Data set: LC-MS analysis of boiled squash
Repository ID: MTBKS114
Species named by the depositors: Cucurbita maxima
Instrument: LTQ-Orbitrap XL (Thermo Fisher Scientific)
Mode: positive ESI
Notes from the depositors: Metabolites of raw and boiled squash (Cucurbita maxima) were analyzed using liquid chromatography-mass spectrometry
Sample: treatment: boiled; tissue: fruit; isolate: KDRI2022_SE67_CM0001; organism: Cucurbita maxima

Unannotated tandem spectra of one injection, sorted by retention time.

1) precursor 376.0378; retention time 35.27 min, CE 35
308.9064 -> 7
307.9801 -> 100

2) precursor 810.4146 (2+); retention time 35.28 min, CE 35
1223.5042 -> 3
1222.5271 -> 8
1221.5643 -> 12
1166.4359 -> 6
1165.4998 -> 15
1164.5020 -> 33
1136.5190 -> 3
1066.4590 -> 8
1065.4469 -> 14
995.4543 -> 3
994.4169 -> 6
793.9324 -> 5
793.0500 -> 8
788.5897 -> 14
787.8331 -> 17
780.1883 -> 3
737.0087 -> 78
736.3565 -> 100
728.0562 -> 6
727.3719 -> 4
722.6722 -> 20
680.5425 -> 46
679.7954 -> 47
671.1111 -> 3
666.5850 -> 11
665.8731 -> 13
456.1502 -> 4
308.1376 -> 4

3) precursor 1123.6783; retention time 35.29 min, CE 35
1105.6194 -> 23
1095.6409 -> 3
1066.7108 -> 2
1065.6151 -> 100
1061.7347 -> 2
1037.5951 -> 5
994.5491 -> 8
948.5470 -> 2
898.5359 -> 2
881.6062 -> 1
863.4004 -> 3

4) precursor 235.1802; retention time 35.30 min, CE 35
87.1157 -> 5
86.0306 -> 100

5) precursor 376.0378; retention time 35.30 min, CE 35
308.9594 -> 6
307.9183 -> 100

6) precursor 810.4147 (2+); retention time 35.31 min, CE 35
1223.4966 -> 3
1222.4761 -> 5
1221.4803 -> 9
1166.5347 -> 3
1165.4941 -> 12
1164.4827 -> 21
1067.4877 -> 2
1066.4128 -> 4
1065.3666 -> 10
995.4763 -> 2
994.3860 -> 4
801.3977 -> 2
793.6429 -> 6
792.7396 -> 2
789.0219 -> 2
788.0616 -> 14
737.4822 -> 14
736.5255 -> 100
728.2196 -> 3
727.5573 -> 4
723.5377 -> 2
722.6467 -> 11
680.5172 -> 24
679.8849 -> 34
667.1686 -> 2
666.0531 -> 14
438.9302 -> 2
308.1658 -> 2

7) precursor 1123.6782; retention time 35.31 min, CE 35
1105.6094 -> 25
1095.5789 -> 4
1066.6051 -> 2
1065.5986 -> 100
1061.7545 -> 2
1037.5874 -> 4
994.5969 -> 7
948.5972 -> 2
898.4716 -> 2
863.3888 -> 3

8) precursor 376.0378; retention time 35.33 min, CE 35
308.9291 -> 6
307.9434 -> 100

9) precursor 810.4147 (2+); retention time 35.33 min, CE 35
1223.5361 -> 3
1222.4562 -> 5
1221.5215 -> 10
1166.5586 -> 4
1165.4580 -> 12
1164.3751 -> 21
1066.4539 -> 5
1065.3939 -> 6
995.3420 -> 2
994.3633 -> 5
793.5648 -> 7
792.7287 -> 2
789.0118 -> 4
788.4049 -> 8
787.8011 -> 11
780.5584 -> 2
737.4362 -> 13
736.5153 -> 100
728.5096 -> 2
727.6521 -> 6
723.5244 -> 3
722.5906 -> 14
681.0849 -> 6
680.0539 -> 60
666.9365 -> 4
666.0479 -> 13
439.1846 -> 2
308.2956 -> 3

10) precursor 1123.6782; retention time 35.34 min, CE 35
1105.5852 -> 24
1095.5612 -> 3
1066.5981 -> 2
1065.5592 -> 100
1061.7268 -> 1
1037.6462 -> 4
994.5345 -> 7
948.6500 -> 2
898.5413 -> 2
863.5165 -> 2

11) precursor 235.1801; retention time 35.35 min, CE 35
87.0871 -> 6
85.9919 -> 100

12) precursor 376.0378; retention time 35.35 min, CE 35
308.9671 -> 5
307.9461 -> 100
